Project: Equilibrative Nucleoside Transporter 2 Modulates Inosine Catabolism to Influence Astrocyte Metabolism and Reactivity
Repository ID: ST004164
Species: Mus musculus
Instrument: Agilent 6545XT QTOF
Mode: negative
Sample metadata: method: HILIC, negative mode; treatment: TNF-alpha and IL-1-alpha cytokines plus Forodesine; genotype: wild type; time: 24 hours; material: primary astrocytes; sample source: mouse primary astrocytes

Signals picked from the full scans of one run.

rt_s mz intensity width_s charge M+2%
225 532.9 1.5e4 4 1 18
225 630.9 1.2e4 4 1 -
225 728.9 7.8e3 4 1 -
225 826.9 4.4e3 5 - -
225 924.8 2.0e3 4 1 -
225 964.8 4.6e2 4 - -
225 768.8 4.1e2 4 - -
225 1122.8 4.1e2 4 - -
225 434.9 3.5e4 4 1 12
225 337.0 3.1e4 3 1 7
225 239.0 1.6e4 3 1 4
225 712.9 5.2e3 2 - -
225 810.9 3.8e3 2 - -
225 908.9 1.6e3 1 - -
225 812.9 1.3e3 2 - -
225 714.9 1.3e3 2 - -
225 1006.8 7.9e2 1 - -
226 419.0 3.7e4 2 1 7
226 516.9 1.4e4 2 1 12
226 614.9 1.1e4 2 - -
226 696.9 7.1e3 2 - -
226 794.9 5.7e3 2 - -
226 616.9 1.8e3 1 - -
226 321.0 4.1e4 2 1 3
226 501.0 2.0e4 2 1 8
226 583.0 1.7e4 2 1 10
226 681.0 1.2e4 2 - -
226 599.0 1.0e4 1 - -
226 763.0 8.0e3 1 1 17
226 778.9 5.8e3 2 - -
226 966.8 5.1e2 4 - -
226 97.0 4.6e2 5 - -
227 403.0 6.1e4 2 1 3
227 485.0 3.9e4 3 1 4
227 665.0 1.9e4 2 1 8
227 747.0 1.5e4 2 1 -
227 143.0 3.0e3 6 - -
227 927.0 1.8e3 2 - -
227 1009.0 1.2e3 2 - -
227 868.9 4.0e2 3 - -
227 928.9 3.7e2 3 - -
227 141.0 8.0e5 6 - -
227 223.0 8.4e4 5 1 1
227 567.0 3.2e4 4 1 4
227 829.0 6.5e3 3 1 11
227 911.0 2.4e3 4 - -
227 993.0 1.9e3 4 1 -
227 1075.0 7.6e2 4 - -
228 305.0 1.9e5 5 1 1
228 649.0 3.9e4 4 1 4
228 731.0 2.9e4 4 1 5
228 1157.0 5.8e2 3 - -
228 387.0 2.5e5 4 1 1
228 469.0 1.3e5 3 1 1
228 551.0 7.3e4 3 1 -
228 633.0 6.2e4 3 1 1
228 813.0 1.2e4 3 1 6
228 797.0 1.2e4 2 1 -
228 895.0 4.8e3 3 1 9
228 977.0 3.1e3 3 1 -
228 961.0 1.8e3 2 - -
228 345.0 1.4e3 3 - -
228 1059.0 1.2e3 3 1 -
228 1043.0 7.3e2 2 - -
228 1141.0 5.6e2 2 - -
228 1223.0 5.2e2 2 - -
228 1018.0 4.2e2 2 - -
229 715.0 4.0e4 2 1 2
229 142.0 1.9e4 6 - -
229 879.0 4.0e3 2 1 -
229 739.0 9.4e2 3 - -
229 821.0 7.1e2 3 - -
229 985.0 6.1e2 2 - -
229 1067.0 4.6e2 2 - -
229 1083.0 3.8e2 3 - -
229 575.0 1.7e3 3 - -
229 493.0 1.3e3 4 - -
229 837.0 1.2e3 4 - -
229 657.0 1.2e3 3 - -
229 919.0 8.3e2 3 - -
229 1001.0 6.9e2 3 - -
229 509.0 6.1e2 3 - -
229 903.0 4.6e2 2 - -
230 411.0 2.7e3 4 - -
230 591.0 1.6e3 4 - -
230 673.0 1.3e3 6 - -
230 755.0 1.1e3 4 - -
230 427.0 1.0e3 4 - -
230 852.9 7.7e2 6 - -
230 934.9 6.7e2 4 - -
230 345.0 3.0e3 2 - -
230 329.0 2.2e3 5 - -
230 263.0 1.4e3 3 - -
230 509.0 1.1e3 3 - -
230 770.9 8.4e2 5 - -
231 427.0 1.4e3 3 - -
231 606.9 1.2e3 3 - -
231 181.0 9.6e2 5 - -
231 786.9 5.0e2 2 - -
231 868.9 4.6e2 2 - -
231 247.0 1.1e3 5 - -
231 524.9 7.4e2 4 - -
231 337.0 6.4e2 4 - -
231 704.9 4.7e2 3 - -
232 99.0 1.5e3 7 - -
232 345.0 1.1e3 4 - -
232 622.9 6.7e2 3 - -
232 442.9 6.1e2 5 - -
232 540.9 4.2e2 5 - -
233 157.0 6.2e3 7 - -
233 159.0 4.1e2 5 - -
233 217.0 4.9e2 38 - -
234 360.9 8.2e2 9 - -
234 156.0 3.9e2 3 - -
234 221.0 9.2e2 2 - -
235 119.0 5.5e3 4 1 -
235 278.9 5.5e2 10 - -
235 88.0 4.0e2 5 - -
235 227.1 7.1e2 4 - -
236 376.9 5.0e2 8 - -
237 115.0 3.7e2 7 - -
237 146.1 5.2e2 7 - -
238 85.0 8.1e2 9 - -
239 145.1 7.7e3 7 - -
239 100.9 5.9e3 8 - -
239 74.0 8.7e2 15 - -
239 183.0 6.0e2 6 - -
240 98.9 2.1e4 7 - -
240 83.0 2.3e3 8 - -
240 127.1 1.4e3 8 - -
240 128.0 5.1e2 6 - -
241 167.0 6.1e2 6 - -
244 87.0 5.0e2 6 - -
244 104.0 1.7e3 8 - -
247 171.0 7.2e2 7 - -
247 99.0 6.7e2 4 - -
248 242.1 1.5e4 6 1 -
248 316.1 5.8e3 5 1 -
248 168.0 4.1e2 6 - -
250 85.0 1.5e4 2 1 -
250 61.0 5.2e2 13 - -
251 87.0 1.2e3 3 - -
251 220.9 4.8e2 3 - -
252 129.0 1.9e3 4 - -
252 85.0 2.2e4 3 - -
252 167.0 5.6e2 4 - -
253 131.0 4.7e2 4 - -
254 87.0 2.5e3 3 - -
255 195.1 4.0e2 4 - -
255 536.1 7.8e2 5 - -
256 140.0 1.0e3 6 - -
256 214.0 7.2e3 5 1 -
256 83.0 1.7e3 52 - -
257 100.9 5.5e3 72 - -
257 79.0 1.2e3 8 - -
257 98.9 2.2e4 71 - -
259 320.1 5.2e2 3 - -
261 99.0 1.0e3 8 - -
261 359.1 9.2e2 6 - -
262 87.0 3.4e3 6 - -
262 125.0 1.1e3 5 - -
262 239.1 4.4e2 5 - -
262 179.1 6.0e4 5 1 1
262 161.0 3.8e3 5 - -
263 71.0 6.7e2 11 - -
263 97.0 4.5e2 3 - -
265 117.0 1.5e3 5 - -
267 73.0 5.7e3 4 - -
268 101.0 5.8e2 12 - -
268 129.0 5.5e2 5 - -
268 288.1 4.0e2 4 - -
268 421.1 1.0e4 3 1 7
268 88.0 3.0e3 4 - -
268 306.1 2.7e3 4 1 -
268 130.1 2.2e3 3 - -
268 174.0 2.0e3 4 - -
268 147.0 8.3e2 4 - -
268 459.0 8.1e2 3 - -
268 115.0 5.5e2 4 - -
268 146.0 5.0e2 5 - -
268 272.1 4.0e2 3 - -
269 103.0 6.0e2 3 - -
269 419.1 3.7e3 4 1 -
269 457.0 4.0e2 2 - -
271 168.0 1.3e3 5 - -
271 146.0 2.2e4 4 1 -
271 184.0 2.0e3 5 - -
271 331.1 5.0e2 2 - -
271 74.0 4.2e2 4 - -
272 102.1 2.9e4 4 1 -
272 128.0 4.3e3 4 - -
275 61.0 4.6e2 3 - -
276 307.1 9.4e2 5 - -
278 88.0 8.9e3 4 - -
278 132.0 7.6e3 4 1 -
278 170.0 8.4e2 5 - -
278 154.0 5.1e2 6 - -
279 133.0 4.8e3 4 - -
279 115.0 4.2e3 5 - -
279 71.0 4.1e3 5 1 -
279 73.0 3.1e3 4 - -
279 89.0 1.7e3 4 - -
281 225.1 2.7e3 5 1 -
281 160.1 7.2e2 4 - -
281 110.1 4.4e2 5 - -
281 181.1 4.3e2 3 - -
285 61.0 4.9e2 25 - -
290 386.0 1.4e3 3 - -
290 81.0 1.5e3 4 - -
291 79.0 2.7e3 4 - -
295 157.0 6.7e2 25 - -
295 141.0 8.6e2 23 - -
301 346.1 2.6e3 3 - -
305 644.0 1.2e3 4 - -
306 606.1 1.7e4 3 1 2
306 628.1 4.7e2 3 - -
307 97.0 6.3e3 3 - -
307 121.0 2.3e3 6 - -
307 662.1 1.6e3 3 - -
307 77.0 1.3e3 20 - -
307 540.1 1.1e3 4 - -
307 80.0 9.4e2 3 - -
307 165.0 3.9e2 8 - -
308 333.1 2.2e3 4 - -
311 157.0 5.2e2 5 - -
311 197.0 5.5e2 24 - -
312 173.0 1.6e3 6 - -
313 77.0 4.3e3 52 - -
313 154.9 1.5e3 6 - -
313 95.0 9.0e2 52 - -
313 487.1 8.5e2 3 - -
313 428.0 4.5e2 2 - -
314 323.0 5.9e3 3 1 -
314 121.0 2.6e3 11 - -
315 146.0 3.3e3 5 1 -
315 97.0 9.6e2 4 - -
315 79.0 5.8e4 3 - -
315 210.0 2.2e3 3 - -
315 303.1 7.5e2 2 - -
315 232.0 6.7e2 4 - -
315 63.0 5.5e2 2 - -
316 524.1 2.6e3 2 - -
316 248.0 9.6e2 4 - -
317 85.0 4.6e3 3 - -
317 129.0 7.3e2 4 - -
317 134.0 4.8e2 2 - -
318 173.0 1.2e3 4 - -
318 197.0 4.3e2 9 - -
318 154.9 1.4e3 3 - -
319 445.1 2.6e3 3 - -
320 565.0 1.1e3 4 - -
320 347.0 3.2e4 3 1 1
321 385.0 1.4e3 4 - -
321 369.0 5.8e2 4 - -
322 141.0 4.0e2 6 - -
323 165.0 4.8e2 12 - -
324 190.0 8.2e2 4 - -
324 229.0 5.2e2 4 - -
324 154.0 4.2e2 3 - -
326 314.9 5.4e2 4 - -
326 234.9 4.6e2 9 - -
326 63.0 2.5e3 10 - -
326 254.9 1.0e3 5 - -
326 232.9 9.6e2 10 - -
326 334.9 8.2e2 4 - -
326 216.9 7.2e2 9 - -
326 158.9 5.4e2 6 - -
327 79.0 4.3e5 10 1 -
327 97.0 1.4e5 6 - -
327 194.9 1.5e4 6 - -
327 176.9 7.4e3 6 - -
327 292.9 3.4e3 7 - -
327 236.9 3.4e3 4 - -
327 354.1 2.7e3 3 - -
327 278.9 2.5e3 5 - -
327 174.9 1.1e3 5 - -
327 156.9 1.1e3 5 - -
327 414.8 9.4e2 3 - -
327 390.9 9.1e2 6 - -
327 330.9 9.0e2 8 - -
327 428.9 6.7e2 7 - -
327 129.0 5.2e2 3 - -
327 99.0 5.2e2 8 - -
327 260.9 5.2e2 3 - -
327 314.9 5.1e2 6 - -
327 250.0 6.2e2 2 - -
327 296.9 5.8e2 5 - -
327 199.0 5.7e2 5 - -
328 259.0 3.7e2 2 - -
329 426.0 2.9e4 3 1 1
329 524.0 5.7e2 3 - -
330 322.0 1.5e3 3 - -
331 178.9 7.2e2 9 - -
332 167.0 4.9e3 3 - -
333 140.0 5.7e3 4 - -
333 185.0 1.8e3 3 - -
333 238.0 4.9e2 3 - -
335 73.0 4.9e2 4 - -
336 338.1 1.2e3 3 - -
336 117.0 8.0e2 3 - -
336 73.0 8.7e2 4 - -
339 101.0 1.7e3 3 - -
340 726.1 2.8e3 2 1 -
340 362.6 1.8e3 3 - -
340 147.0 1.5e3 15 - -
340 103.0 5.8e2 14 - -
340 340.6 4.6e2 2 - -
340 363.1 6.1e2 2 - -
340 425.1 4.4e2 2 - -
342 403.0 2.3e3 3 - -
343 280.0 4.6e2 5 - -
343 191.0 1.5e4 16 - -
343 168.0 5.2e3 5 - -
343 242.1 8.6e2 5 - -
344 85.0 9.6e3 8 1 -
344 129.0 2.3e3 15 - -
344 87.0 1.5e4 15 1 -
345 111.0 1.1e4 15 1 -
345 610.1 3.7e2 4 - -
345 59.0 3.9e2 9 - -
347 337.0 5.9e2 15 - -
348 294.0 4.4e2 12 - -
348 192.0 8.9e2 15 - -
349 295.0 1.9e3 12 1 -
349 592.1 7.9e2 2 - -
349 234.9 4.0e2 7 - -
352 173.0 4.7e2 17 - -
353 579.0 1.5e4 2 1 -
354 528.0 8.1e2 6 - -
354 217.0 5.1e2 7 - -
354 158.9 3.9e2 4 - -
354 506.0 5.9e4 4 1 1
354 320.1 8.6e3 3 1 -
354 302.1 5.9e3 3 1 -
354 240.1 2.2e3 3 - -
354 110.0 2.1e3 3 - -
354 426.0 1.0e3 5 - -
354 588.0 5.5e2 5 - -
355 543.9 1.4e3 6 - -
355 216.1 1.0e3 3 - -
355 196.1 4.5e2 2 - -
357 194.9 5.6e2 8 - -
358 174.9 1.3e3 6 - -
359 234.9 4.4e2 7 - -
361 435.1 3.9e2 10 - -
362 436.1 2.4e3 3 - -
362 442.0 1.4e3 4 - -
362 259.0 1.2e3 3 - -
363 422.1 5.0e2 2 - -
366 173.0 1.2e3 5 - -
366 154.9 9.8e2 7 - -
366 59.0 4.5e2 9 - -
366 194.9 4.1e2 9 - -
366 190.0 1.2e3 12 - -
366 136.9 3.7e2 5 - -
367 165.0 5.2e2 13 - -
369 306.1 9.5e2 5 - -
369 403.6 6.0e2 4 - -
369 128.0 5.8e2 4 - -
370 483.0 5.7e3 3 1 -
370 305.6 7.8e2 5 - -
370 305.1 2.4e3 5 - -
370 272.1 1.1e3 5 - -
370 633.1 5.6e2 5 - -
371 611.1 4.1e4 5 1 5
371 742.1 4.4e2 2 - -
371 649.1 9.6e2 6 - -
371 304.1 6.3e2 5 - -
374 85.0 2.5e3 7 - -
374 230.5 4.2e2 2 - -
377 77.0 1.3e3 244 - -
378 79.0 6.4e3 2 - -
380 535.1 9.2e2 3 - -
380 535.6 5.3e2 2 - -
380 176.9 4.2e2 76 - -
380 192.0 4.0e2 5 - -
380 435.1 3.9e2 4 - -
381 79.0 6.7e3 8 - -
381 295.0 7.1e2 11 - -
381 85.0 2.4e3 5 - -
381 482.0 1.6e3 4 - -
381 265.1 3.8e2 9 - -
383 80.9 4.0e2 10 - -
384 145.1 1.2e3 6 - -
388 79.0 6.4e3 3 - -
388 85.0 2.1e3 4 - -
389 522.0 2.2e3 5 - -
389 435.1 4.6e2 6 - -
395 194.9 6.8e2 76 - -
401 121.0 2.6e3 285 - -
403 216.1 3.7e2 4 - -
404 79.0 3.5e3 6 - -
407 85.0 5.6e2 5 - -
409 159.1 5.0e2 5 - -
410 79.0 3.1e3 4 - -
413 85.0 5.6e2 8 - -
413 234.0 3.9e2 43 - -
414 79.0 3.0e3 3 - -
415 165.0 7.9e2 178 - -
419 79.0 2.6e3 3 - -
